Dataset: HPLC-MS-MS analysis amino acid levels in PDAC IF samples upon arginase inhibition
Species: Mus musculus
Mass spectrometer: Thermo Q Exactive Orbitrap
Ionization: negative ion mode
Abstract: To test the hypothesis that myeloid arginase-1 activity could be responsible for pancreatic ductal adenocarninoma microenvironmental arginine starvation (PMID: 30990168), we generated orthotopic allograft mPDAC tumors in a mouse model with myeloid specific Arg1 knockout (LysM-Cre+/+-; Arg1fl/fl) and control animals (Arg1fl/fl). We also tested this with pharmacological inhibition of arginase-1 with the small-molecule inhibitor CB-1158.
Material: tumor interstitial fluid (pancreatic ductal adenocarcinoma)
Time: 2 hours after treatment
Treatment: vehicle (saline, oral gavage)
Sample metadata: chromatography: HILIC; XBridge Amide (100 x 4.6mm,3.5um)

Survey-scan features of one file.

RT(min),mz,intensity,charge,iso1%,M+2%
4.01,118.0412,1.1e5,-,-,-
4.01,468.9317,9.2e4,-,-,-
4.01,121.9997,9.2e4,-,-,-
4.01,277.1580,9.0e4,-,-,-
4.01,141.0113,7.3e4,-,-,-
4.01,217.0170,6.1e4,-,-,-
4.01,339.1584,5.7e4,-,-,-
4.01,417.0252,5.1e4,-,-,-
4.01,167.8369,5.0e4,-,-,-
4.01,218.9970,4.7e4,-,-,-
4.01,309.1717,4.6e4,-,-,-
4.01,141.0217,4.2e4,-,-,-
4.01,95.0251,3.9e4,-,-,-
4.04,360.7150,7.9e5,-,-,-
4.04,362.7148,7.2e5,-,-,-
4.04,114.9364,7.0e5,-,-,-
4.04,207.0123,6.7e5,-,-,-
4.04,293.1759,5.4e5,1,18,-
4.04,215.8378,5.1e5,-,-,-
4.04,224.8036,4.7e5,-,-,-
4.04,163.1130,4.5e5,-,-,-
4.04,226.8013,3.4e5,-,-,-
4.04,247.8099,3.2e5,-,-,-
4.04,183.1392,3.1e5,-,-,-
4.04,116.9346,3.1e5,-,-,-
4.04,279.1239,2.5e5,-,-,-
4.04,209.1185,2.4e5,-,-,-
4.04,265.1810,2.4e5,1,16,-
4.04,149.1336,2.3e5,-,-,-
4.04,217.8360,2.3e5,-,-,-
4.04,337.1427,1.6e5,-,-,-
4.04,269.1394,1.4e5,-,-,-
4.04,212.8350,1.3e5,-,-,-
4.04,147.9466,1.2e5,-,-,-
4.04,283.1090,9.9e4,-,-,-
4.04,207.1027,9.3e4,-,-,-
4.04,126.9003,9.0e4,-,-,-
4.04,222.0233,8.7e4,-,-,-
4.04,89.0373,4.6e4,-,-,-
4.04,197.0490,4.5e4,-,-,-
4.06,193.1235,7.8e5,1,12,-
4.06,134.8948,5.9e5,-,-,-
4.06,223.7984,3.6e5,-,-,-
4.06,275.1419,2.1e5,-,-,-
4.06,221.8007,2.0e5,-,-,-
4.06,225.7959,1.9e5,-,-,-
4.06,429.3011,1.7e5,-,-,-
4.06,185.0279,1.6e5,-,-,-
4.06,227.1655,1.4e5,-,-,-
4.06,214.8329,1.4e5,-,-,-
4.06,225.0076,8.3e4,-,-,-
4.06,201.1498,7.0e4,-,-,-
4.06,257.2127,7.0e4,-,-,-
4.06,377.1995,6.9e4,-,-,-
4.06,203.0021,3.9e4,-,-,-
4.08,237.1498,7.3e5,1,14,-
4.08,313.2386,5.9e5,1,19,-
4.08,248.0801,5.2e5,2,22,-
4.08,127.8974,3.6e5,-,-,-
4.08,157.0871,3.4e5,-,-,-
4.08,155.1079,3.1e5,-,-,-
4.08,311.2231,3.0e5,1,19,-
4.08,147.1181,1.3e5,-,-,-
4.08,315.1969,1.1e5,-,-,-
4.08,263.1653,1.0e5,-,-,-
4.08,253.1811,9.5e4,-,-,-
4.08,251.1651,6.3e4,-,-,-
4.08,171.0665,6.1e4,-,-,-
4.08,397.2808,6.1e4,-,-,-
4.08,309.2075,5.8e4,-,-,-
4.08,417.3681,5.0e4,-,-,-
4.08,301.0515,5.0e4,-,-,-
4.08,459.1329,4.5e4,-,-,-
4.08,229.1445,4.3e4,-,-,-
4.11,265.0751,6.6e5,1,9,-
4.11,188.1117,3.4e5,-,-,-
4.11,483.1769,3.4e5,-,-,-
4.11,211.1342,2.5e5,-,-,-
4.11,192.0828,2.3e5,-,-,-
4.11,383.2443,2.2e5,-,-,-
4.11,185.0749,1.9e5,-,-,-
4.11,467.2028,1.9e5,-,-,-
4.11,167.1079,1.7e5,-,-,-
4.11,357.1417,1.3e5,-,-,-
4.11,371.1571,1.2e5,-,-,-
4.11,436.2835,1.1e5,-,-,-
4.11,481.1871,1.1e5,-,-,-
4.11,178.0671,1.1e5,-,-,-
4.11,199.1342,1.1e5,-,-,-
4.11,353.2336,9.6e4,-,-,-
4.11,283.1915,8.5e4,-,-,-
4.11,199.0072,7.7e4,-,-,-
4.11,96.3020,7.6e4,-,-,-
4.11,359.1901,7.5e4,-,-,-
4.11,476.2777,7.2e4,-,-,-
4.11,244.1382,7.0e4,-,-,-
4.11,281.1764,7.0e4,-,-,-
4.11,267.1601,6.8e4,-,-,-
4.11,242.1187,6.6e4,-,-,-
4.11,379.2492,6.0e4,-,-,-
